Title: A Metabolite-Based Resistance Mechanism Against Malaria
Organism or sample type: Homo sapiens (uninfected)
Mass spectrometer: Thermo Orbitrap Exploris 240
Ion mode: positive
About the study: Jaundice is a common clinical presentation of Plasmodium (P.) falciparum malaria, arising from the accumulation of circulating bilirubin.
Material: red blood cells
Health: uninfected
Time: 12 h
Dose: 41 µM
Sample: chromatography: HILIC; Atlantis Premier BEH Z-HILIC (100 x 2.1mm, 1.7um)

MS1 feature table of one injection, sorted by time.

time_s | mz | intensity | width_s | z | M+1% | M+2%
291 | 200.128 | 5.2e5 | 6 | - | - | -
291 | 152.057 | 5.0e5 | 13 | - | - | -
291 | 166.082 | 2.1e5 | 5 | - | - | -
291 | 186.981 | 1.6e5 | 204 | - | - | -
291 | 210.050 | 8.7e4 | 15 | - | - | -
291 | 268.011 | 7.6e4 | 18 | - | - | -
292 | 302.117 | 4.9e5 | 15 | - | - | -
292 | 172.133 | 4.9e5 | 15 | - | - | -
292 | 171.103 | 4.1e5 | 17 | - | - | -
292 | 173.110 | 3.5e5 | 10 | 1 | 17 | -
292 | 781.255 | 3.5e5 | 19 | 1 | 54 | 17
292 | 131.049 | 1.1e5 | 16 | - | - | -
292 | 387.085 | 8.3e4 | 20 | - | - | -
292 | 133.099 | 7.4e4 | 6 | - | - | -
293 | 787.274 | 1.1e5 | 19 | 1 | 52 | -
293 | 204.104 | 1.1e5 | 27 | - | - | -
293 | 155.080 | 8.1e4 | 14 | - | - | -
293 | 100.112 | 8.0e4 | 6 | - | - | -
294 | 196.094 | 1.4e5 | 12 | - | - | -
295 | 137.071 | 4.5e5 | 10 | - | - | -
295 | 204.110 | 2.5e5 | 12 | - | - | -
295 | 149.060 | 2.0e5 | 18 | - | - | -
295 | 166.092 | 1.1e5 | 13 | - | - | -
295 | 167.083 | 9.9e4 | 11 | - | - | -
295 | 353.100 | 8.6e4 | 15 | - | - | -
295 | 102.091 | 7.9e4 | 18 | - | - | -
296 | 132.098 | 2.8e5 | 4 | - | - | -
296 | 166.081 | 2.4e5 | 14 | - | - | -
296 | 293.136 | 8.2e4 | 20 | - | - | -
296 | 256.300 | 7.0e4 | 15 | - | - | -
298 | 137.071 | 4.1e5 | 4 | - | - | -
298 | 133.099 | 1.3e5 | 5 | - | - | -
298 | 243.170 | 1.3e5 | 31 | - | - | -
298 | 182.985 | 7.4e4 | 59 | - | - | -
298 | 172.112 | 7.2e4 | 6 | - | - | -
299 | 407.238 | 3.9e5 | 17 | 1 | 24 | -
299 | 224.128 | 1.4e5 | 19 | - | - | -
299 | 162.112 | 9.5e4 | 24 | - | - | -
299 | 384.295 | 9.1e4 | 91 | - | - | -
300 | 90.055 | 1.9e5 | 260 | - | - | -
300 | 85.027 | 1.4e5 | 30 | - | - | -
300 | 139.988 | 7.6e4 | 27 | - | - | -
300 | 100.111 | 7.1e4 | 14 | - | - | -
300 | 145.049 | 2.2e5 | 30 | - | - | -
302 | 85.028 | 3.8e5 | 30 | - | - | -
302 | 204.083 | 2.1e5 | 15 | - | - | -
302 | 204.106 | 1.6e5 | 13 | - | - | -
302 | 204.094 | 1.1e5 | 6 | - | - | -
302 | 182.129 | 1.1e5 | 18 | - | - | -
302 | 204.149 | 8.9e4 | 11 | - | - | -
303 | 204.111 | 3.5e5 | 13 | - | - | -
303 | 76.039 | 3.2e5 | 38 | - | - | -
303 | 85.028 | 1.8e5 | 35 | - | - | -
303 | 181.988 | 1.5e5 | 55 | - | - | -
303 | 146.980 | 1.3e5 | 106 | - | - | -
303 | 204.156 | 8.3e4 | 16 | - | - | -
304 | 204.137 | 2.3e5 | 12 | - | - | -
304 | 204.090 | 8.8e4 | 19 | - | - | -
305 | 138.116 | 2.7e5 | 18 | - | - | -
305 | 275.053 | 1.5e5 | 18 | - | - | -
305 | 383.138 | 8.0e4 | 19 | - | - | -
306 | 158.117 | 5.7e5 | 18 | 1 | 11 | -
306 | 132.106 | 4.8e5 | 5 | - | - | -
306 | 132.108 | 1.2e5 | 14 | - | - | -
306 | 100.112 | 9.0e4 | 6 | - | - | -
306 | 132.122 | 7.5e4 | 15 | - | - | -
306 | 132.109 | 7.1e4 | 9 | - | - | -
307 | 79.021 | 6.6e5 | 12 | - | - | -
307 | 747.270 | 5.5e5 | 19 | 1 | 57 | -
307 | 234.027 | 1.7e5 | 12 | - | - | -
307 | 173.128 | 9.3e4 | 25 | - | - | -
307 | 462.362 | 8.2e4 | 12 | - | - | -
307 | 218.094 | 8.1e4 | 11 | - | - | -
308 | 277.049 | 9.9e4 | 10 | - | - | -
308 | 321.111 | 8.0e4 | 12 | - | - | -
309 | 319.116 | 1.7e5 | 14 | - | - | -
309 | 212.106 | 7.8e4 | 27 | - | - | -
310 | 74.096 | 6.7e5 | 4 | - | - | -
310 | 92.110 | 5.9e5 | 4 | - | - | -
310 | 132.099 | 5.0e5 | 7 | - | - | -
310 | 461.358 | 2.3e5 | 24 | - | - | -
310 | 204.101 | 9.7e4 | 10 | - | - | -
310 | 269.088 | 8.3e4 | 14 | - | - | -
310 | 294.156 | 8.2e4 | 6 | - | - | -
310 | 100.112 | 7.0e4 | 4 | - | - | -
311 | 205.120 | 6.2e5 | 15 | 1 | 11 | -
311 | 132.106 | 2.3e5 | 9 | - | - | -
311 | 307.044 | 1.0e5 | 16 | - | - | -
311 | 447.202 | 7.9e4 | 9 | - | - | -
311 | 86.094 | 7.4e4 | 8 | - | - | -
312 | 133.099 | 2.4e5 | 15 | - | - | -
312 | 341.098 | 8.5e4 | 14 | - | - | -
313 | 204.158 | 7.6e4 | 6 | - | - | -
313 | 60.044 | 4.2e5 | 17 | - | - | -
313 | 204.141 | 1.6e5 | 23 | - | - | -
313 | 251.185 | 1.2e5 | 24 | - | - | -
313 | 619.163 | 1.2e5 | 39 | - | - | -
313 | 397.154 | 1.1e5 | 19 | - | - | -
314 | 144.102 | 4.8e5 | 4 | - | - | -
314 | 184.985 | 3.8e5 | 64 | - | - | -
314 | 100.112 | 1.2e5 | 7 | - | - | -
314 | 204.079 | 8.5e4 | 9 | - | - | -
315 | 204.132 | 4.5e5 | 5 | 1 | 23 | -
317 | 201.131 | 1.9e5 | 10 | - | - | -
317 | 209.092 | 1.1e5 | 17 | - | - | -
317 | 226.105 | 7.4e4 | 11 | - | - | -
318 | 186.981 | 1.5e5 | 42 | - | - | -
318 | 242.079 | 1.1e5 | 9 | - | - | -
318 | 374.301 | 9.3e4 | 15 | - | - | -
319 | 160.097 | 8.4e4 | 18 | - | - | -
320 | 159.149 | 1.3e5 | 16 | - | - | -
320 | 262.085 | 7.5e4 | 14 | - | - | -
320 | 336.170 | 7.1e4 | 15 | - | - | -
321 | 202.144 | 2.8e5 | 22 | 1 | 13 | 21
321 | 204.163 | 1.1e5 | 9 | - | - | -
322 | 79.021 | 5.7e5 | 7 | - | - | -
322 | 142.086 | 1.6e5 | 15 | - | - | -
322 | 330.088 | 9.3e4 | 17 | - | - | -
322 | 204.136 | 8.8e4 | 7 | - | - | -
322 | 309.118 | 7.4e4 | 28 | - | - | -
323 | 171.149 | 2.9e5 | 134 | - | - | -
323 | 100.112 | 1.2e5 | 6 | - | - | -
323 | 240.152 | 7.1e4 | 17 | - | - | -
324 | 145.099 | 1.4e5 | 4 | - | - | -
324 | 139.123 | 9.6e4 | 14 | - | - | -
324 | 542.206 | 8.6e4 | 11 | - | - | -
325 | 260.106 | 8.1e4 | 17 | - | - | -
326 | 347.217 | 3.3e5 | 12 | 1 | 19 | -
328 | 79.021 | 4.4e5 | 6 | - | - | -
328 | 132.098 | 3.1e5 | 9 | - | - | -
328 | 217.154 | 7.8e4 | 16 | - | - | -
329 | 92.110 | 4.6e5 | 5 | - | - | -
329 | 145.099 | 3.2e5 | 5 | - | - | -
330 | 83.060 | 2.5e5 | 42 | - | - | -
330 | 69.070 | 1.9e5 | 7 | - | - | -
330 | 144.077 | 8.2e4 | 13 | - | - | -
331 | 260.124 | 1.8e5 | 15 | - | - | -
331 | 748.274 | 1.8e5 | 23 | - | - | -
332 | 74.096 | 5.7e5 | 4 | - | - | -
332 | 184.056 | 8.5e4 | 8 | - | - | -
332 | 84.081 | 8.2e4 | 12 | - | - | -
333 | 195.123 | 2.8e5 | 11 | - | - | -
333 | 234.027 | 1.4e5 | 21 | - | - | -
333 | 321.111 | 8.5e4 | 14 | - | - | -
334 | 134.108 | 1.1e5 | 14 | - | - | -
334 | 341.098 | 9.6e4 | 18 | - | - | -
335 | 144.094 | 2.0e5 | 15 | - | - | -
335 | 794.547 | 9.0e4 | 11 | 1 | 69 | -
335 | 219.170 | 8.6e4 | 17 | - | - | -
336 | 79.021 | 4.2e5 | 15 | - | - | -
336 | 319.116 | 2.0e5 | 14 | - | - | -
336 | 259.176 | 8.2e4 | 12 | - | - | -
336 | 80.049 | 7.1e4 | 29 | - | - | -
336 | 92.110 | 6.6e5 | 11 | - | - | -
336 | 130.086 | 2.6e5 | 20 | - | - | -
336 | 69.070 | 2.5e5 | 11 | - | - | -
336 | 325.152 | 2.1e5 | 11 | - | - | -
336 | 144.088 | 7.5e4 | 12 | - | - | -
337 | 144.097 | 5.3e5 | 12 | 1 | 11 | 10
337 | 138.116 | 2.1e5 | 17 | - | - | -
337 | 144.092 | 1.7e5 | 12 | - | - | -
338 | 145.099 | 4.9e5 | 11 | - | - | -
338 | 319.222 | 2.0e5 | 15 | 1 | 21 | -
338 | 175.086 | 1.5e5 | 12 | - | - | -
338 | 317.090 | 1.3e5 | 9 | - | - | -
338 | 409.209 | 9.7e4 | 13 | - | - | -
338 | 357.072 | 9.1e4 | 16 | - | - | -
338 | 447.202 | 7.8e4 | 14 | - | - | -
338 | 144.114 | 7.1e4 | 21 | - | - | -
339 | 144.108 | 3.7e5 | 14 | - | - | -
339 | 86.097 | 1.6e5 | 6 | - | - | -
339 | 132.107 | 1.5e5 | 13 | - | - | -
339 | 139.123 | 1.1e5 | 14 | - | - | -
340 | 146.106 | 5.5e5 | 16 | 1 | 12 | -
340 | 132.106 | 3.7e5 | 9 | - | - | -
340 | 145.108 | 3.4e5 | 21 | - | - | -
340 | 309.178 | 3.0e5 | 12 | 1 | 17 | -
340 | 144.110 | 2.0e5 | 11 | - | - | -
340 | 183.061 | 1.6e5 | 20 | - | - | -
341 | 266.115 | 6.2e5 | 27 | - | - | -
341 | 408.206 | 4.7e5 | 15 | - | - | -
341 | 144.112 | 1.8e5 | 5 | - | - | -
341 | 84.080 | 1.4e5 | 11 | - | - | -
341 | 260.053 | 1.1e5 | 16 | - | - | -
341 | 244.079 | 1.0e5 | 15 | - | - | -
342 | 267.107 | 2.1e5 | 27 | 1 | 17 | -
342 | 122.071 | 1.6e5 | 25 | - | - | -
342 | 204.086 | 9.4e4 | 23 | - | - | -
343 | 166.084 | 5.2e5 | 16 | - | - | -
343 | 145.099 | 4.8e5 | 6 | - | - | -
343 | 184.056 | 1.4e5 | 13 | - | - | -
343 | 759.270 | 1.3e5 | 19 | 1 | 58 | -
343 | 275.196 | 1.0e5 | 14 | - | - | -
344 | 195.123 | 3.6e5 | 5 | - | - | -
345 | 276.101 | 6.6e5 | 20 | - | - | -
345 | 274.122 | 1.9e5 | 20 | - | - | -
345 | 196.133 | 9.7e4 | 28 | - | - | -
345 | 253.264 | 8.1e4 | 33 | - | - | -
347 | 329.207 | 4.4e5 | 10 | 1 | 19 | -
347 | 194.117 | 2.7e5 | 7 | - | - | -
347 | 178.132 | 8.8e4 | 13 | - | - | -
348 | 176.133 | 1.2e5 | 9 | - | - | -
348 | 178.086 | 1.1e5 | 12 | - | - | -
349 | 111.092 | 4.4e5 | 10 | - | - | -
349 | 189.074 | 1.7e5 | 5 | - | - | -
349 | 76.076 | 7.3e4 | 20 | - | - | -
349 | 164.128 | 7.2e4 | 6 | - | - | -
350 | 79.021 | 3.6e5 | 9 | - | - | -
350 | 195.123 | 3.6e5 | 24 | - | - | -
350 | 184.133 | 2.2e5 | 8 | - | - | -
350 | 277.104 | 1.4e5 | 25 | - | - | -
351 | 176.123 | 8.9e4 | 11 | - | - | -
353 | 261.181 | 6.2e5 | 12 | 1 | 13 | -
353 | 86.096 | 3.2e5 | 24 | - | - | -
353 | 83.060 | 2.2e5 | 64 | - | - | -
353 | 118.103 | 8.5e4 | 9 | - | - | -
354 | 293.207 | 9.2e4 | 21 | - | - | -
354 | 164.128 | 8.4e4 | 10 | - | - | -
355 | 118.080 | 2.6e5 | 9 | - | - | -
355 | 226.144 | 1.4e5 | 16 | - | - | -
356 | 118.082 | 3.9e5 | 10 | - | - | -
356 | 118.081 | 2.1e5 | 7 | - | - | -
357 | 118.070 | 1.1e5 | 5 | - | - | -
357 | 118.071 | 7.9e4 | 18 | - | - | -
360 | 140.068 | 3.4e5 | 20 | - | - | -
360 | 229.162 | 7.0e4 | 10 | - | - | -
361 | 258.150 | 8.3e4 | 10 | - | - | -
361 | 119.083 | 5.5e5 | 19 | 1 | 8 | -
362 | 346.233 | 4.7e5 | 13 | 1 | 24 | -
362 | 177.142 | 2.1e5 | 20 | - | - | -
362 | 198.149 | 6.9e4 | 18 | - | - | -
363 | 273.121 | 4.2e5 | 13 | 1 | 14 | 11
364 | 257.147 | 6.0e5 | 12 | - | - | -
364 | 301.212 | 8.1e4 | 7 | - | - | -
365 | 118.090 | 4.8e5 | 16 | - | - | -
365 | 358.233 | 4.1e5 | 11 | 1 | 18 | -
365 | 118.091 | 2.5e5 | 22 | - | - | -
365 | 508.002 | 1.3e5 | 24 | - | - | -
365 | 296.083 | 1.2e5 | 9 | - | - | -
365 | 263.244 | 9.2e4 | 15 | - | - | -
367 | 188.121 | 1.4e5 | 12 | - | - | -
367 | 118.104 | 1.4e5 | 5 | - | - | -
367 | 158.040 | 1.0e5 | 19 | - | - | -
369 | 305.207 | 3.3e5 | 9 | 1 | 15 | -
369 | 188.132 | 2.4e5 | 12 | - | - | -
369 | 193.020 | 2.2e5 | 5 | - | - | -
369 | 184.090 | 1.9e5 | 15 | - | - | -
369 | 72.081 | 1.5e5 | 12 | - | - | -
369 | 118.069 | 1.1e5 | 5 | - | - | -
369 | 190.107 | 7.9e4 | 10 | - | - | -
370 | 190.143 | 3.3e5 | 6 | - | - | -
370 | 177.134 | 3.2e5 | 9 | 1 | 11 | -
370 | 241.146 | 1.0e5 | 7 | - | - | -
370 | 218.138 | 8.6e4 | 14 | - | - | -
371 | 224.128 | 7.0e4 | 9 | - | - | -
372 | 176.122 | 7.2e4 | 14 | - | - | -
372 | 196.133 | 7.1e4 | 12 | - | - | -
373 | 192.123 | 4.8e5 | 7 | - | - | -
373 | 226.084 | 8.8e4 | 8 | - | - | -
374 | 133.032 | 3.2e5 | 7 | 1 | 8 | -
375 | 160.097 | 9.1e4 | 8 | - | - | -
375 | 60.056 | 8.7e4 | 9 | - | - | -
375 | 176.139 | 6.7e5 | 7 | - | - | -
375 | 170.117 | 4.4e5 | 12 | - | - | -
375 | 195.123 | 3.6e5 | 46 | - | - | -
375 | 79.021 | 2.9e5 | 14 | - | - | -
375 | 162.076 | 1.1e5 | 11 | - | - | -
375 | 155.069 | 1.1e5 | 9 | - | - | -
375 | 254.175 | 8.6e4 | 8 | - | - | -
375 | 276.101 | 7.5e4 | 10 | - | - | -
376 | 190.143 | 5.2e5 | 8 | 1 | 9 | -
376 | 192.123 | 5.1e5 | 35 | - | - | -
376 | 176.133 | 2.2e5 | 9 | - | - | -
376 | 88.076 | 2.2e5 | 38 | - | - | -
376 | 278.116 | 1.6e5 | 9 | - | - | -
376 | 208.100 | 1.6e5 | 11 | - | - | -
376 | 203.223 | 1.3e5 | 11 | - | - | -
376 | 218.094 | 1.1e5 | 11 | - | - | -
376 | 138.048 | 1.0e5 | 12 | - | - | -
376 | 158.068 | 9.3e4 | 9 | - | - | -
377 | 276.155 | 2.3e5 | 21 | 1 | 16 | -
377 | 114.066 | 2.2e5 | 4 | - | - | -
377 | 104.053 | 2.2e5 | 10 | - | - | -
377 | 72.081 | 2.1e5 | 8 | - | - | -
377 | 241.146 | 1.2e5 | 20 | - | - | -
377 | 166.086 | 1.1e5 | 21 | 1 | 17 | -
377 | 258.127 | 1.0e5 | 11 | - | - | -
377 | 177.125 | 9.2e4 | 10 | - | - | -
377 | 243.158 | 7.5e4 | 78 | - | - | -
377 | 172.094 | 7.4e4 | 10 | - | - | -
379 | 184.133 | 5.0e5 | 7 | - | - | -
379 | 139.058 | 1.5e5 | 8 | - | - | -
380 | 72.081 | 1.8e5 | 6 | - | - | -
381 | 146.165 | 4.3e5 | 6 | - | - | -
381 | 174.112 | 2.3e5 | 12 | 1 | 11 | -
381 | 202.144 | 1.8e5 | 18 | - | - | -
381 | 176.132 | 1.5e5 | 5 | - | - | -
382 | 194.117 | 4.5e5 | 35 | - | - | -
382 | 146.113 | 3.8e5 | 9 | - | - | -
382 | 146.120 | 3.6e5 | 11 | - | - | -
382 | 97.076 | 1.0e5 | 109 | - | - | -
382 | 145.133 | 1.0e5 | 15 | - | - | -
382 | 146.124 | 8.9e4 | 9 | - | - | -
385 | 87.044 | 1.2e5 | 12 | - | - | -
386 | 177.131 | 5.1e5 | 5 | - | - | -
386 | 150.058 | 5.0e5 | 7 | - | - | -
386 | 130.159 | 3.1e5 | 45 | - | - | -
386 | 147.114 | 2.0e5 | 8 | 1 | 13 | -
387 | 251.069 | 4.8e5 | 14 | 1 | 11 | 7
387 | 146.114 | 3.8e5 | 9 | - | - | -
387 | 146.114 | 4.0e5 | 11 | - | - | -
387 | 238.144 | 7.8e4 | 20 | - | - | -
387 | 146.109 | 7.4e4 | 7 | - | - | -
388 | 214.144 | 2.0e5 | 20 | 1 | 16 | -
388 | 188.123 | 1.2e5 | 9 | - | - | -
388 | 137.046 | 9.5e4 | 69 | - | - | -
388 | 146.125 | 7.4e4 | 10 | - | - | -
390 | 115.123 | 1.6e5 | 20 | - | - | -
393 | 79.021 | 2.4e5 | 13 | - | - | -
394 | 90.091 | 1.3e5 | 77 | - | - | -
395 | 115.086 | 9.6e4 | 19 | - | - | -
396 | 194.117 | 5.0e5 | 21 | - | - | -
396 | 166.086 | 9.6e4 | 8 | - | - | -
397 | 130.159 | 3.3e5 | 19 | - | - | -
400 | 232.110 | 4.5e5 | 10 | 1 | 12 | 32
400 | 374.301 | 9.5e4 | 54 | - | - | -
401 | 75.100 | 2.2e5 | 7 | - | - | -
401 | 200.128 | 2.0e5 | 12 | 1 | 13 | -
401 | 115.123 | 2.3e5 | 18 | - | - | -
401 | 158.117 | 1.8e5 | 8 | 1 | 9 | -
401 | 233.149 | 7.0e4 | 6 | - | - | -
402 | 176.123 | 1.2e5 | 7 | - | - | -
402 | 293.149 | 8.9e4 | 8 | - | - | -
402 | 230.138 | 7.8e4 | 11 | - | - | -
404 | 242.152 | 1.5e5 | 72 | - | - | -
404 | 212.106 | 1.1e5 | 17 | - | - | -
405 | 243.161 | 1.3e5 | 39 | 1 | 13 | -
405 | 205.961 | 7.0e4 | 8 | - | - | -
406 | 278.117 | 2.8e5 | 10 | 1 | 13 | -
406 | 241.148 | 1.7e5 | 10 | - | - | -
406 | 189.987 | 1.4e5 | 5 | - | - | -
406 | 174.014 | 1.3e5 | 7 | - | - | -
406 | 217.154 | 1.1e5 | 9 | 1 | 12 | -
406 | 341.012 | 1.0e5 | 6 | - | - | -
407 | 114.066 | 2.8e5 | 59 | - | - | -
407 | 168.069 | 2.5e5 | 22 | - | - | -
407 | 241.161 | 1.4e5 | 42 | - | - | -
407 | 310.062 | 1.3e5 | 8 | - | - | -
407 | 228.196 | 1.2e5 | 40 | - | - | -
408 | 375.321 | 1.3e5 | 22 | 1 | 19 | -
410 | 276.155 | 2.8e5 | 14 | - | - | -
410 | 148.097 | 1.3e5 | 13 | - | - | -
411 | 79.021 | 2.2e5 | 11 | - | - | -
411 | 160.092 | 1.3e5 | 5 | - | - | -
411 | 118.083 | 1.0e5 | 5 | - | - | -
412 | 162.112 | 4.2e5 | 5 | - | - | -
412 | 88.076 | 3.9e5 | 7 | - | - | -
412 | 174.112 | 3.6e5 | 5 | - | - | -
413 | 182.117 | 2.0e5 | 11 | 1 | 16 | -
413 | 104.070 | 1.7e5 | 12 | - | - | -
413 | 122.099 | 1.3e5 | 9 | - | - | -
413 | 588.211 | 1.1e5 | 16 | 1 | 33 | -
414 | 194.138 | 2.6e5 | 8 | - | - | -
414 | 185.983 | 2.4e5 | 75 | - | - | -
414 | 220.011 | 8.4e4 | 10 | - | - | -
415 | 76.094 | 6.5e5 | 9 | - | - | -
415 | 146.165 | 5.4e5 | 19 | - | - | -
415 | 244.111 | 5.0e5 | 13 | - | - | -
415 | 200.121 | 1.3e5 | 13 | - | - | -
415 | 341.168 | 9.4e4 | 10 | - | - | -
416 | 230.113 | 2.3e5 | 10 | 1 | 9 | -
416 | 219.145 | 1.0e5 | 13 | - | - | -
417 | 241.162 | 1.9e5 | 34 | - | - | -
418 | 204.134 | 6.3e5 | 13 | 1 | 12 | -
418 | 88.076 | 5.1e5 | 8 | 1 | 5 | -
418 | 70.065 | 1.4e5 | 4 | - | - | -
418 | 319.186 | 7.9e4 | 9 | - | - | -
418 | 708.510 | 7.3e4 | 21 | 1 | 50 | -
419 | 218.150 | 5.6e5 | 14 | 1 | 13 | -
419 | 184.133 | 1.8e5 | 11 | - | - | -
419 | 203.132 | 1.7e5 | 9 | - | - | -
419 | 204.103 | 1.1e5 | 9 | - | - | -
419 | 203.130 | 9.1e4 | 9 | - | - | -
420 | 172.133 | 4.1e5 | 6 | 1 | 8 | -
420 | 194.138 | 3.8e5 | 6 | 1 | 10 | -
420 | 195.123 | 3.6e5 | 19 | - | - | -
420 | 362.228 | 1.8e5 | 6 | - | - | -
420 | 100.076 | 1.3e5 | 9 | - | - | -
421 | 130.159 | 3.2e5 | 30 | - | - | -
421 | 175.144 | 3.0e5 | 22 | - | - | -
421 | 146.081 | 2.2e5 | 5 | - | - | -
421 | 83.060 | 1.9e5 | 11 | - | - | -
421 | 185.128 | 1.5e5 | 8 | 1 | 14 | -
422 | 194.117 | 4.6e5 | 8 | - | - | -
422 | 241.095 | 1.4e5 | 8 | - | - | -
422 | 221.092 | 1.4e5 | 12 | 1 | 18 | -
422 | 166.086 | 8.8e4 | 12 | - | - | -
423 | 204.136 | 2.1e5 | 5 | - | - | -
423 | 225.121 | 1.8e5 | 7 | 1 | 15 | -
424 | 203.143 | 4.2e5 | 6 | 1 | 8 | -
